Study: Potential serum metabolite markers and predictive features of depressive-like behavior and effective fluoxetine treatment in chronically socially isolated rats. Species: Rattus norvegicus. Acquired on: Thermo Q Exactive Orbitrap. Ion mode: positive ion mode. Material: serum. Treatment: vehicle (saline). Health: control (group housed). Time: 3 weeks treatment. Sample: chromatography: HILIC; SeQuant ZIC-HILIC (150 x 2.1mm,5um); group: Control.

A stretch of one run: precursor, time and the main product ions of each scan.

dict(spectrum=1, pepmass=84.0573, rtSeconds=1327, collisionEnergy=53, moz=np.array([56.050]), h=np.array([100]))

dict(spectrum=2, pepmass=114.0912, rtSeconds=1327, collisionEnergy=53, moz=np.array([89.913, 114.092]), h=np.array([12, 100]))

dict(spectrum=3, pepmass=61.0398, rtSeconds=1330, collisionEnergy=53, moz=np.array([52.063, 52.729, 58.394, 59.380, 61.040]), h=np.array([2, 2, 2, 2, 100]))

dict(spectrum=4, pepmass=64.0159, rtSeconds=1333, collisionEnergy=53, moz=np.array([50.704, 64.019]), h=np.array([73, 100]))

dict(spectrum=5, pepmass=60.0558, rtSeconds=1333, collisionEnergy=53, moz=np.array([60.045, 60.056, 60.081]), h=np.array([23, 100, 29]))

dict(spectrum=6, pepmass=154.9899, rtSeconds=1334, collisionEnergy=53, moz=np.array([79.396, 80.666, 90.744, 139.771]), h=np.array([84, 76, 100, 88]))

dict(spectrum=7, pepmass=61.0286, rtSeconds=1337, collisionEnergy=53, moz=np.array([57.895, 61.029]), h=np.array([17, 100]))

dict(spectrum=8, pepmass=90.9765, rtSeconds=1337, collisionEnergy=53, moz=np.array([51.956, 53.045, 56.021, 60.050, 61.058, 62.955, 65.075, 66.968, 68.050, 73.059, 73.084, 83.115, 83.977]), h=np.array([41, 43, 44, 46, 42, 39, 46, 45, 46, 54, 100, 66, 55]))

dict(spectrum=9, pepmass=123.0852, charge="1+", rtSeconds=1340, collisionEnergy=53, moz=np.array([60.177, 80.050, 84.856, 96.045, 97.078, 104.661, 119.289]), h=np.array([26, 95, 39, 100, 45, 28, 31]))

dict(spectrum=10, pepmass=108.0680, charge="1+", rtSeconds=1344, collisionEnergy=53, moz=np.array([55.385, 58.750, 85.706, 98.878]), h=np.array([95, 94, 100, 97]))

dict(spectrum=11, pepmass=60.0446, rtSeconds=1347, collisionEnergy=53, moz=np.array([60.045, 60.056, 60.081]), h=np.array([22, 100, 28]))

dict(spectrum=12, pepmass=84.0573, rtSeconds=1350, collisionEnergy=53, moz=np.array([50.982, 56.050]), h=np.array([21, 100]))

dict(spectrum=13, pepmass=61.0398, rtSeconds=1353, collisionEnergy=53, moz=np.array([59.624, 61.029, 61.040, 61.084]), h=np.array([2, 16, 100, 5]))

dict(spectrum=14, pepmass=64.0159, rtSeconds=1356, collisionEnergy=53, moz=np.array([51.908, 57.143]), h=np.array([96, 100]))

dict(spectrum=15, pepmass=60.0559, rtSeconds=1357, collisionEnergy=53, moz=np.array([60.045, 60.056, 60.081]), h=np.array([22, 100, 27]))

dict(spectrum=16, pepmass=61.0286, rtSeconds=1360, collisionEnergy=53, moz=np.array([59.312, 61.029]), h=np.array([10, 100]))

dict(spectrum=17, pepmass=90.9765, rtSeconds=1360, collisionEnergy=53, moz=np.array([53.174, 54.720, 54.900, 56.360, 73.084]), h=np.array([46, 41, 42, 40, 100]))

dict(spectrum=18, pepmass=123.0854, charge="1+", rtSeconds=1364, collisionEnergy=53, moz=np.array([77.419, 80.050, 89.314, 96.045, 96.072, 104.559]), h=np.array([23, 84, 24, 100, 32, 28]))

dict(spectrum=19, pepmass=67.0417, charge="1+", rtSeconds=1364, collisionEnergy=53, moz=np.array([54.336, 56.282]), h=np.array([90, 100]))

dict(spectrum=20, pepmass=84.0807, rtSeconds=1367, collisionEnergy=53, moz=np.array([56.050, 84.081]), h=np.array([50, 100]))

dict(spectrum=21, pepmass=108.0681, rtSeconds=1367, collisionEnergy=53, moz=np.array([52.114, 85.795, 97.556]), h=np.array([83, 100, 99]))

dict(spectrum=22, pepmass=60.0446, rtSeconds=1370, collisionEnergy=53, moz=np.array([60.045, 60.056, 60.081]), h=np.array([26, 100, 34]))

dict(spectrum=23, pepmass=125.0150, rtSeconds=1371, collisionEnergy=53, moz=np.array([69.045, 125.016]), h=np.array([84, 100]))

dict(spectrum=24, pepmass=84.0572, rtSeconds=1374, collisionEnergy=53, moz=np.array([54.972, 56.050]), h=np.array([23, 100]))

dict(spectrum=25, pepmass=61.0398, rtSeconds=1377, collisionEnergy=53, moz=np.array([55.053, 61.040]), h=np.array([2, 100]))

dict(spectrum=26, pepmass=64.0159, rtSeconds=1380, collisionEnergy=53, moz=np.array([61.222]), h=np.array([100]))

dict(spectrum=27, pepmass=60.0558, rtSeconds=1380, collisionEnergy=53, moz=np.array([60.045, 60.056, 60.081]), h=np.array([24, 100, 30]))

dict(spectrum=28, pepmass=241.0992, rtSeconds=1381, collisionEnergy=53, moz=np.array([90.043, 127.013, 128.016, 169.139, 241.102]), h=np.array([34, 100, 91, 36, 45]))

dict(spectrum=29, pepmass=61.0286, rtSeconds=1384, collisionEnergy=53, moz=np.array([55.064, 61.029]), h=np.array([13, 100]))

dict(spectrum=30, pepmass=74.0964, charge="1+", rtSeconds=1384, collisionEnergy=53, moz=np.array([58.066]), h=np.array([100]))

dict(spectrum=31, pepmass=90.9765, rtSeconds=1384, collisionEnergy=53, moz=np.array([52.907, 53.497, 67.428, 73.084, 75.853, 81.995]), h=np.array([46, 43, 57, 100, 49, 53]))

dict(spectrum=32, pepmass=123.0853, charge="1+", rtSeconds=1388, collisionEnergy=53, moz=np.array([77.092, 80.050, 96.045, 112.941]), h=np.array([33, 55, 100, 31]))

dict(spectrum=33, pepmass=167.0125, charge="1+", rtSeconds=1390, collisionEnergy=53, moz=np.array([60.296, 66.767, 91.950, 107.915, 141.839]), h=np.array([74, 77, 100, 83, 88]))

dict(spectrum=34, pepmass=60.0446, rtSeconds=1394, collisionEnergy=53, moz=np.array([60.045, 60.056, 60.081]), h=np.array([22, 100, 27]))

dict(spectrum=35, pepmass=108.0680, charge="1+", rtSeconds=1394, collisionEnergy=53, moz=np.array([58.318, 61.705, 70.821, 74.024, 96.645]), h=np.array([100, 77, 75, 95, 97]))

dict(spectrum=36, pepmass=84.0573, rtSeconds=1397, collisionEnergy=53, moz=np.array([56.050, 73.868]), h=np.array([100, 33]))

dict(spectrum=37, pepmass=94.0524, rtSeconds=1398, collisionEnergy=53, moz=np.array([57.369, 58.933, 59.105, 81.367, 84.551]), h=np.array([83, 87, 88, 100, 91]))

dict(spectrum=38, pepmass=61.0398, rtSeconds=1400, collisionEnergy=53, moz=np.array([57.432, 61.040]), h=np.array([2, 100]))

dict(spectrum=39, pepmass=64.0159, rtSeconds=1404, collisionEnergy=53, moz=np.array([64.019]), h=np.array([100]))

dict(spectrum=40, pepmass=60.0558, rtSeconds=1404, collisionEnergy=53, moz=np.array([60.045, 60.056, 60.081]), h=np.array([24, 100, 30]))

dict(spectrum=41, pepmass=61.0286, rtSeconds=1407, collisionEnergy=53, moz=np.array([53.073, 56.001, 61.029]), h=np.array([10, 11, 100]))

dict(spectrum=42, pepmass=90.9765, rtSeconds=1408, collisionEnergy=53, moz=np.array([52.676, 64.702, 73.084]), h=np.array([86, 68, 100]))

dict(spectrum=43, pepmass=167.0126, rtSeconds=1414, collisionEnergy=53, moz=np.array([76.015, 77.398, 79.841, 84.960, 100.688, 104.373, 137.810, 152.929]), h=np.array([64, 50, 51, 100, 53, 60, 68, 54]))

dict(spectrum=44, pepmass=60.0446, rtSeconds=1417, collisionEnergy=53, moz=np.array([60.045, 60.056, 60.081]), h=np.array([24, 100, 30]))

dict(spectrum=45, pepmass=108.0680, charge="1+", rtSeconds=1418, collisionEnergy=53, moz=np.array([50.959, 56.687, 56.801, 57.315, 68.913, 91.176, 101.690]), h=np.array([95, 100, 98, 87, 94, 94, 94]))

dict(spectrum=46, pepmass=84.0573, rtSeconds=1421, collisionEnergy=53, moz=np.array([56.050, 65.714]), h=np.array([100, 33]))

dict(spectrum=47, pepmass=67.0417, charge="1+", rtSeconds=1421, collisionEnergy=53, moz=np.array([66.034, 67.029]), h=np.array([55, 100]))

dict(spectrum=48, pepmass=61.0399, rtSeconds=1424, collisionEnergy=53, moz=np.array([54.259, 55.088, 61.040]), h=np.array([2, 2, 100]))

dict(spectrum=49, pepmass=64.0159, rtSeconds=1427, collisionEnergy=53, moz=np.array([50.577, 52.077, 52.436, 54.646, 55.257, 55.488, 57.381, 57.621, 58.134, 59.353, 59.467, 59.653, 60.581, 61.869, 64.019]), h=np.array([93, 76, 84, 90, 96, 91, 92, 86, 85, 86, 93, 86, 97, 94, 100]))

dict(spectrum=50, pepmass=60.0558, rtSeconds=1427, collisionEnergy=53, moz=np.array([60.045, 60.056, 60.081]), h=np.array([19, 100, 24]))

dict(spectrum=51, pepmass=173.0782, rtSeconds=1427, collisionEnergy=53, moz=np.array([50.678, 52.402, 52.611, 52.614, 53.567, 54.507, 64.444, 86.096, 167.475, 173.079]), h=np.array([55, 50, 63, 54, 49, 53, 61, 82, 75, 100]))

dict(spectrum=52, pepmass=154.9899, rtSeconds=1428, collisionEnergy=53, moz=np.array([50.581, 51.991, 53.550, 55.817, 59.669, 61.848, 64.404, 90.369, 103.215]), h=np.array([77, 76, 81, 93, 96, 86, 79, 100, 88]))

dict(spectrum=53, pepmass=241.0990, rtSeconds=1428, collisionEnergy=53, moz=np.array([75.936, 127.013, 128.016, 241.102]), h=np.array([37, 44, 100, 44]))

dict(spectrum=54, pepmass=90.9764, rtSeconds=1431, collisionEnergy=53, moz=np.array([59.391, 61.757, 72.843]), h=np.array([100, 92, 95]))

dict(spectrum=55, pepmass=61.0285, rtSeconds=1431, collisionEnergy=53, moz=np.array([50.288, 61.029]), h=np.array([12, 100]))

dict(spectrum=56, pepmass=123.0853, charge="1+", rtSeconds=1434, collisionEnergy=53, moz=np.array([55.815, 62.859, 63.390, 72.919, 80.050, 81.491, 95.808, 96.045, 105.162]), h=np.array([38, 42, 37, 38, 100, 49, 43, 95, 46]))

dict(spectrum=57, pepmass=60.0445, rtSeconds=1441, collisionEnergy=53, moz=np.array([60.045, 60.056, 60.081]), h=np.array([21, 100, 29]))

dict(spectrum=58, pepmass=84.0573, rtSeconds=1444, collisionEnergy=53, moz=np.array([56.050]), h=np.array([100]))

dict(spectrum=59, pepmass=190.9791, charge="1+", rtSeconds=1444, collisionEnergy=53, moz=np.array([53.796, 75.752, 97.508, 98.034, 113.295, 168.047]), h=np.array([90, 86, 89, 100, 99, 96]))

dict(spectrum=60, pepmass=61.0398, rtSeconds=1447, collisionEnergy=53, moz=np.array([51.213, 61.040]), h=np.array([2, 100]))

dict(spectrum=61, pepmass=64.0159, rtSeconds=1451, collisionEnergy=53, moz=np.array([55.868]), h=np.array([100]))

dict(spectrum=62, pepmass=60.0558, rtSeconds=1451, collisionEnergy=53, moz=np.array([60.045, 60.056, 60.081]), h=np.array([20, 100, 30]))

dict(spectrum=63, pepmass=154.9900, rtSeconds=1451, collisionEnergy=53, moz=np.array([72.937, 80.027, 103.001]), h=np.array([99, 100, 86]))
